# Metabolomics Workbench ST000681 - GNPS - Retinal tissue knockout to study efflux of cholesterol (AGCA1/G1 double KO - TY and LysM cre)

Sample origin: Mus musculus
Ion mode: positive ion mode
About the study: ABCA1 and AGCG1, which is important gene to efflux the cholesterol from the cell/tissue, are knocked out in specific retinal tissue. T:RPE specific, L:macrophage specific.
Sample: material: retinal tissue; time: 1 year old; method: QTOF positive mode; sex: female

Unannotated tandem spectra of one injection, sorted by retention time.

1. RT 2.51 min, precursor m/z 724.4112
strong (>30%): 695.3589 724.4084
medium (5-30%): 88.1134
weak (<5%): 675.2610

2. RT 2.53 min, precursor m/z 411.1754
strong (>30%): 149.0226 342.3736
medium (5-30%): 269.2274 301.1434 391.2832
weak (<5%): 167.0321 195.1217 327.2226 391.3109

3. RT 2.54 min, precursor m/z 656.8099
strong (>30%): 457.3513 637.3044 639.3115 640.3151
medium (5-30%): 473.3251 581.2435 583.2492 584.2510 638.3022 654.3293

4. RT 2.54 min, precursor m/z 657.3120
strong (>30%): 637.3060 640.3135
medium (5-30%): 581.2425 582.2439 583.2490 584.2529 638.3081 639.3112 654.3276
weak (<5%): 457.3492

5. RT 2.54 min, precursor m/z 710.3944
strong (>30%): 584.2527 637.3010 640.3153 659.2878 660.2904 710.3931
medium (5-30%): 581.2410 583.2490 638.3081 657.3402

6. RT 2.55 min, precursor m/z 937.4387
strong (>30%): 301.1415 637.3074 659.2862 738.4194 937.4418
medium (5-30%): 581.2391 583.3856 638.3070 640.3160 710.3993

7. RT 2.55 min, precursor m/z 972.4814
strong (>30%): 637.3035 654.3310
medium (5-30%): 581.2418 638.3104 655.3365 659.2875 937.4442 972.4778
weak (<5%): 582.2457

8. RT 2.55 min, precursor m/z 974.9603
strong (>30%): 637.3058
medium (5-30%): 581.2443 638.3101 654.3312 659.2874 660.2897 972.4801 972.9813 974.9567
weak (<5%): 582.2452

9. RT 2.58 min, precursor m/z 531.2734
strong (>30%): 119.0865 531.2756
medium (5-30%): 133.0655 263.1291 307.1185 391.3441 397.2028 411.1815 413.3262
weak (<5%): 408.3694

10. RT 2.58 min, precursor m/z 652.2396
strong (>30%): 531.2756 581.2458
medium (5-30%): 337.0247 393.0897 469.1169 525.1805 635.2905
weak (<5%): 263.1305 397.2017 411.1804

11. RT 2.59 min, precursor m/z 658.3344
strong (>30%): 531.2758 581.2448 641.3218
medium (5-30%): 337.0239 393.0856 525.1813 585.2563 635.2899 639.3057 652.4471

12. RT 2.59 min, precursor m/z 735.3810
strong (>30%): 660.2930
medium (5-30%): 682.3610
weak (<5%): 637.3027

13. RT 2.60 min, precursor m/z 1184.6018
strong (>30%): 531.2747 1184.6016
medium (5-30%): 548.3019 637.3074 660.2933 682.3660 735.2772
weak (<5%): 397.2011

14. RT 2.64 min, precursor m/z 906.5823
strong (>30%): 151.0970 270.2807 347.3170 906.5807
medium (5-30%): 364.3438 581.2408 637.3073

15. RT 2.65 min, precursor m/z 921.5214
strong (>30%): 285.2232 921.5221
medium (5-30%): 161.0973 175.1479 267.2126 270.2813 637.3074 906.5729
weak (<5%): 193.1600

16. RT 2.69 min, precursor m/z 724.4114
strong (>30%): 724.4103
medium (5-30%): 88.1135 695.3602
weak (<5%): 722.1028

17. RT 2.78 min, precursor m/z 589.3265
strong (>30%): 59.0634 553.2559 589.3280
weak (<5%): 419.1858

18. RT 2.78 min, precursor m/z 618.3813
strong (>30%): 553.2545 589.3268
medium (5-30%): 88.1127

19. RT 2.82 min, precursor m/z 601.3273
strong (>30%): 325.2732 601.3321
medium (5-30%): 71.0624
weak (<5%): 59.0630 301.1431 325.2142 416.2632

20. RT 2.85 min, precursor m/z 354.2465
strong (>30%): 149.0247
medium (5-30%): 59.0523 150.0244 205.0905 280.1679 292.9902 313.1530 317.1164 337.2293 354.2513

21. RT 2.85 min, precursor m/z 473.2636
strong (>30%): 358.2957
medium (5-30%): 59.0634 265.2532 298.2767 339.2930 341.0924 357.3029 358.3655 358.3837 473.2665

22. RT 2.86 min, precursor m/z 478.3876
strong (>30%): 88.1139 358.2949 358.3704 473.2641
medium (5-30%): 247.2432 265.2522 298.2746 339.2902 341.0917 357.2992

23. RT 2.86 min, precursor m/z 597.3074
strong (>30%): 597.3109
medium (5-30%): 59.0632 358.2984 576.3299
weak (<5%): 339.2985 357.3087 358.3736 473.2510 473.2737 531.2875

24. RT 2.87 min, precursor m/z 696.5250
strong (>30%): 309.2801 597.3056 652.4995 696.5194
medium (5-30%): 358.2973 635.4787
weak (<5%): 679.5079

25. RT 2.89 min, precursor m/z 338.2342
strong (>30%): 59.0624
medium (5-30%): 60.0668 60.0830 101.0608 293.1727 293.2029 293.2292 321.1970
weak (<5%): 293.1529 293.2506

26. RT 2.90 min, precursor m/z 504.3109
strong (>30%): 466.3286
medium (5-30%): 294.3152 312.3275 448.3192 466.4106
weak (<5%): 239.1491 392.2912

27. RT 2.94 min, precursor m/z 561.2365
strong (>30%): 159.0799 531.2733 539.2568
medium (5-30%): 263.1305 301.1404 397.1968 483.1896 556.2906 556.4359 561.2388

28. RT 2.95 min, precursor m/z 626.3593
strong (>30%): 309.2794 608.4711 626.3629
medium (5-30%): 88.1148 531.2748 539.2574 561.2419 591.4518

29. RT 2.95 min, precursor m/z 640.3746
strong (>30%): 309.2802 608.4715 626.3608
medium (5-30%): 531.2875 561.2393 591.4463 640.3842
weak (<5%): 608.3871 626.4604 626.5158

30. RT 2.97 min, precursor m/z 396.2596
strong (>30%): 284.2947
medium (5-30%): 101.0609 149.0225 225.1504 279.0874 324.2086 337.2024 337.2173
weak (<5%): 337.1261 337.2475

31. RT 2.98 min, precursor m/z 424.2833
strong (>30%): 284.2942 415.3207
medium (5-30%): 239.1458 324.2563 341.2446 396.2684 396.3205 415.2026 415.2279 424.2826

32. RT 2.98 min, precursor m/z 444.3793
strong (>30%): 59.0633
medium (5-30%): 239.1467 284.2855 284.3037 337.2155 415.2144 415.3292 424.2845 424.3560 444.3793

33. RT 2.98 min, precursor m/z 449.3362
strong (>30%): 59.0634 284.2973 424.3806 444.3858 449.3385
medium (5-30%): 239.1469 337.2104 396.2628 396.3587 427.3726

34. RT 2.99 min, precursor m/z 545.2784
strong (>30%): 229.0022 435.1707 545.2792
medium (5-30%): 159.0651 183.0426 379.1041 381.3010 444.3778 514.4186 518.3676

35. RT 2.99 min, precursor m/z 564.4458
strong (>30%): 229.0044 309.2807 435.1713 545.2839 564.4513
medium (5-30%): 183.0424 379.1111 381.3019 518.3808 547.4219

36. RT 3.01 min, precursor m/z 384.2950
strong (>30%): 59.0540 175.1352 312.2960 337.2285 354.2632 365.2496 367.2776 371.2082 382.2793 382.3027

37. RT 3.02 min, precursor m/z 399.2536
strong (>30%): 59.0637 302.1472 337.2276 354.2525 354.3371 367.2738 382.3004 384.3343
medium (5-30%): 384.2975 399.2487

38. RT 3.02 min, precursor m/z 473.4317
strong (>30%): 59.0634 384.3357 399.2598 399.3119
medium (5-30%): 88.1136 354.3397 367.2597 367.3627 382.2658 382.2946

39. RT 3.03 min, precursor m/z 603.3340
strong (>30%): 553.2576 589.3270
medium (5-30%): 569.2333 569.4030 603.3328

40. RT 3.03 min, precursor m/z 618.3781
strong (>30%): 553.2540 589.3286
medium (5-30%): 88.1126 569.2279 569.4065 603.3341 618.3823
weak (<5%): 419.1927 435.1764 589.4249

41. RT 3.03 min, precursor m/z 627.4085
strong (>30%): 219.1754 553.2540 589.3323 627.4151
medium (5-30%): 569.2321 569.4009 603.3206 603.3491 618.3774
weak (<5%): 473.2671

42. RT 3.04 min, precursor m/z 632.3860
strong (>30%): 219.1743 553.2590 589.3297 618.3784 627.4156 632.3802
medium (5-30%): 435.1760 569.2266 569.4036 603.3381

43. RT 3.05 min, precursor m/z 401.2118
strong (>30%): 273.1674 341.0969
medium (5-30%): 59.0634 88.1114 163.1525 273.2650 341.1173 341.1813 341.2649 341.2882

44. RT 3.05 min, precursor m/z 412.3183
strong (>30%): 275.2590 395.2778 412.3139
medium (5-30%): 59.0637 107.0718 273.1669 341.0970 341.3043 395.3525 401.2198

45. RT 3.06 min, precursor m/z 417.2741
strong (>30%): 275.2588 395.2797 412.3163 417.2726
medium (5-30%): 273.1692 377.3534 412.2745 412.3906 412.4520
weak (<5%): 395.3669

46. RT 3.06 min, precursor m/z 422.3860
strong (>30%): 275.2596 417.2736
medium (5-30%): 195.1234 395.2860 405.3587 412.3091 412.4583 417.3392
weak (<5%): 133.0868 273.1664

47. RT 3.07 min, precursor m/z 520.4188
strong (>30%): 309.2797 417.2757 520.4220
medium (5-30%): 242.2861 275.2562 405.3532 422.3897 478.3778 478.4002 503.3990

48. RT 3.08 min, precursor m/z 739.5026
strong (>30%): 309.2786 520.4189 739.5017
medium (5-30%): 219.1768 242.2844 417.2767 476.3806 478.3940 503.3969 520.3525

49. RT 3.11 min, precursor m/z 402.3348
strong (>30%): 367.2815
medium (5-30%): 174.1497 381.2986
weak (<5%): 269.2476

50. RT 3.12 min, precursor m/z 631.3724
strong (>30%): 367.2823 402.3581 573.3188 573.4235 631.3724
medium (5-30%): 59.0633 161.1324 269.2457 381.2964 426.3279

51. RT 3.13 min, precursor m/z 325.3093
strong (>30%): 325.3071
medium (5-30%): 57.0726 59.0685 81.0709 88.1170
weak (<5%): 67.0624

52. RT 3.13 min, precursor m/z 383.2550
strong (>30%): 341.2350 383.2520
medium (5-30%): 301.1379 323.2256 325.2180 325.3086 359.2454
weak (<5%): 325.1510 325.2615 351.2955

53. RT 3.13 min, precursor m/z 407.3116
strong (>30%): 341.2357 383.2586 383.3315
medium (5-30%): 301.1446 323.2299 325.2837 359.2489 365.3092 407.3087
weak (<5%): 361.2505

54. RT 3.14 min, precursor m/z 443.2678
strong (>30%): 327.2190 341.2355 359.2450 383.2522 383.3285 443.2623
medium (5-30%): 309.2086 323.2265 345.2317 407.3156

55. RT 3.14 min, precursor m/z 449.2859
strong (>30%): 59.0630 327.2225 341.2336 383.2536 443.2673
medium (5-30%): 345.2308 359.2469 367.2835 383.3251 407.3160

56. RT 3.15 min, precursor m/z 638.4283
strong (>30%): 602.3574
medium (5-30%): 59.0630 219.1743 597.4015 638.4243

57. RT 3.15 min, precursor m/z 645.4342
strong (>30%): 602.3563
medium (5-30%): 219.1741 301.1419 597.4017 638.4237
weak (<5%): 638.3287 645.4391

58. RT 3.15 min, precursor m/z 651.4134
strong (>30%): 301.1406 602.3533
medium (5-30%): 219.1776 367.2802 597.4058 638.4276 645.4280 651.4071
weak (<5%): 384.1897 638.3093

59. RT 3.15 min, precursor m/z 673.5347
strong (>30%): 329.2419 602.3530 673.5303
medium (5-30%): 301.1410 367.2819 638.4312 651.4125 651.5410
weak (<5%): 389.2632 597.3999

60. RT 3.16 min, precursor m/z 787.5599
strong (>30%): 443.2685 719.5618 787.5616
medium (5-30%): 727.5398
weak (<5%): 327.2213 367.2830

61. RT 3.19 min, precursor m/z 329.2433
strong (>30%): 327.2896 329.2434
medium (5-30%): 149.0239 302.1453

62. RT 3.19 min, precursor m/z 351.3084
strong (>30%): 351.3088
medium (5-30%): 327.2913 329.2440
weak (<5%): 99.0634 277.2740 302.1448 327.0777 329.1998 329.2955 333.2984

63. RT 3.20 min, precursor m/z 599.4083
strong (>30%): 149.0235 219.1741 220.1780 221.1810 351.3078 391.2809 599.4073
medium (5-30%): 167.0335 279.1606 582.3811

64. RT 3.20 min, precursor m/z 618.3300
strong (>30%): 618.3302
medium (5-30%): 219.1746 220.1780 599.4064
weak (<5%): 149.0236 221.1806 351.3099 391.2860 582.3806 616.3638

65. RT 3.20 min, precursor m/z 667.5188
strong (>30%): 618.3311 667.5178
medium (5-30%): 327.2209 341.2356 599.4075 607.4972
weak (<5%): 383.2448

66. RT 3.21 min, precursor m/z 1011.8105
strong (>30%): 618.3304 667.5175 1011.8113
medium (5-30%): 327.2220 341.2350 607.4963 727.5380
weak (<5%): 345.2314 359.2489

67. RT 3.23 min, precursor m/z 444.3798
strong (>30%): 59.0632 337.2162 342.2406 360.2500 444.3800
medium (5-30%): 324.2309 328.2216 337.2671 341.2364 384.2528

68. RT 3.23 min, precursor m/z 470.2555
strong (>30%): 342.2383 360.2474 384.2584 444.2686 444.3816 470.2587
medium (5-30%): 327.2910 328.2202 337.2197 341.2379

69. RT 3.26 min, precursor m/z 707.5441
strong (>30%): 545.3832 705.4665
medium (5-30%): 429.2419 645.4551 705.3793 707.5354

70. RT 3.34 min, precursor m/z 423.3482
strong (>30%): 59.0630 265.2551 283.1139 283.1540 283.1818 283.2207 283.2628 341.2380 382.2648 406.3520

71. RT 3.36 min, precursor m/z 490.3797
strong (>30%): 149.0237 313.2764 436.3441 455.3395
medium (5-30%): 217.1039 391.2826 419.3689 436.3030 436.4103 490.3810

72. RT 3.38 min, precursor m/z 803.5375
strong (>30%): 637.3153
medium (5-30%): 413.2666 581.2728 654.3311 803.5390
weak (<5%): 353.1882 393.0869 525.1967

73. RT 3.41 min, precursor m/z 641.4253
strong (>30%): 219.1745 385.3319 429.2406
medium (5-30%): 284.2965 371.3128 403.3455 464.3781
weak (<5%): 301.1374 337.2131 341.0952

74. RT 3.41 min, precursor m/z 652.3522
strong (>30%): 219.1737
medium (5-30%): 88.1130 284.2986 371.3175 385.3310 429.2402 464.3787 641.4343 641.4683 652.3472

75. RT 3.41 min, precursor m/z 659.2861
strong (>30%): 219.1730 659.2849
medium (5-30%): 385.3307 403.3383 429.2432 464.3741 641.4210 641.4496 652.2889 652.3528

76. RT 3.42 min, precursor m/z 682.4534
strong (>30%): 659.2877
medium (5-30%): 59.0630 219.1741 385.3341 429.2447 641.4330 652.3506 682.4500
weak (<5%): 665.3344

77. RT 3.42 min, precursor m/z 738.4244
strong (>30%): 659.2869 724.4284
medium (5-30%): 682.4559
weak (<5%): 102.1282 641.4382 677.2936 682.3710

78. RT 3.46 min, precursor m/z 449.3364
strong (>30%): 59.0635 149.0237
medium (5-30%): 391.2841 425.3248 449.3379

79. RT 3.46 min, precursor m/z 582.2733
strong (>30%): 449.3402 478.3914 509.1823 565.2481
medium (5-30%): 149.0214 279.1176 391.2905 425.3231 582.2806
weak (<5%): 478.2900

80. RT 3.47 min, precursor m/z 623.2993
strong (>30%): 449.3376 478.3917 565.2526 623.2974
medium (5-30%): 59.0627 279.1191 391.2884 425.3219 509.1960 582.2663

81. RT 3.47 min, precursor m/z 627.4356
strong (>30%): 449.3391 478.3871 565.2464
medium (5-30%): 391.2816 425.3206 425.3526 509.1809 623.2904 623.3145 623.4339

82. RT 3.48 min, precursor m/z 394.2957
strong (>30%): 147.0652 259.1940 371.3155
medium (5-30%): 149.0238 150.0264 151.0308 195.1249 241.1773 388.3385 388.3615

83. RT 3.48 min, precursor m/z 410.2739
strong (>30%): 150.0263 151.0291 259.1907 371.3145 394.3067
medium (5-30%): 132.1385 147.0657 149.0227 152.0303 388.3472

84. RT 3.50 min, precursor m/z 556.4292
strong (>30%): 371.3213 483.3522 500.3871 556.4305
medium (5-30%): 177.0912 251.0936 269.1027 394.3030 475.3097 492.4000

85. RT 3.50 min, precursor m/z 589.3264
strong (>30%): 59.0631 589.3251
medium (5-30%): 371.2336 500.3851 556.4343
weak (<5%): 177.0905 371.3150 483.3604 492.4064 500.3566

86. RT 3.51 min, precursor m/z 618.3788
strong (>30%): 589.3256
medium (5-30%): 88.1135 556.4380 618.3821
weak (<5%): 371.2226 483.3638 500.3821 556.3970 589.4427

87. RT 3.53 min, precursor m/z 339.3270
strong (>30%): 293.1779 310.3112
medium (5-30%): 59.0640 60.0637 196.1442 237.1115 293.1892 293.2057 310.2216 339.3263

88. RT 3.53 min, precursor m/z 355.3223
strong (>30%): 310.3116
medium (5-30%): 59.0522 135.1134 237.1133 257.2629 293.1986 339.1999 339.2167 339.3265 339.3493

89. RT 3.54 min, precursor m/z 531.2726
strong (>30%): 119.0871 413.2663
medium (5-30%): 133.0637 159.0648 381.2999 415.2730 416.3810 514.4323 518.4006 531.2800

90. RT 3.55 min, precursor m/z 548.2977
strong (>30%): 119.0859 413.2682 531.2787
medium (5-30%): 133.0654 159.0648 381.3044 397.2007 415.2628 514.4097 518.4167

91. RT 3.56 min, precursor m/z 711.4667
strong (>30%): 219.1751 279.1607 391.2841
medium (5-30%): 149.0236 167.0334 205.0872 413.2651 531.2731 686.4570 711.4669

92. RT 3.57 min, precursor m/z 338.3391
strong (>30%): 59.0627 149.0233 338.3409
medium (5-30%): 60.0661 60.0838 101.0611 256.2660 309.2300 309.2816 321.1974

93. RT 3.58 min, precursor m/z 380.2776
strong (>30%): 102.1286 365.3346
medium (5-30%): 195.1218 256.2666 338.2186 338.3466 363.3176 365.1390 365.2679 380.2773

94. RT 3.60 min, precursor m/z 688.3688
strong (>30%): 301.1410
medium (5-30%): 149.0239 391.2872 431.2271 512.4108 551.2845 579.2988 579.3823 671.3453 688.3643

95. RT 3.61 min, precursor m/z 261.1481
strong (>30%): 98.9775 107.0804 134.1043 159.0078 201.0571
medium (5-30%): 160.0462 177.0395 196.0306

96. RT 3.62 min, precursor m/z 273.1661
strong (>30%): 273.1688
medium (5-30%): 59.0634 178.0490 195.0211 256.2680 261.1080 261.1230 261.1865
weak (<5%): 128.9523 178.0175

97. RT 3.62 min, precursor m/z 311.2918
strong (>30%): 273.1661
medium (5-30%): 256.2607 261.1127 261.1399 273.1058 273.1380 294.1736 294.2075
weak (<5%): 57.0735 221.1282

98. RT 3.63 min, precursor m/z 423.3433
strong (>30%): 383.3320 423.3454
medium (5-30%): 273.1711 301.1426 365.3404

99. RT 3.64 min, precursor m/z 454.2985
strong (>30%): 383.3342 413.2669 423.3447
medium (5-30%): 301.1414 454.3037
weak (<5%): 273.1679 423.2939

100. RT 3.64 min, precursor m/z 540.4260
strong (>30%): 413.2670 423.3451 540.4305
medium (5-30%): 191.1075 253.1083 271.1186 301.1387 383.3309 454.3102 523.3997
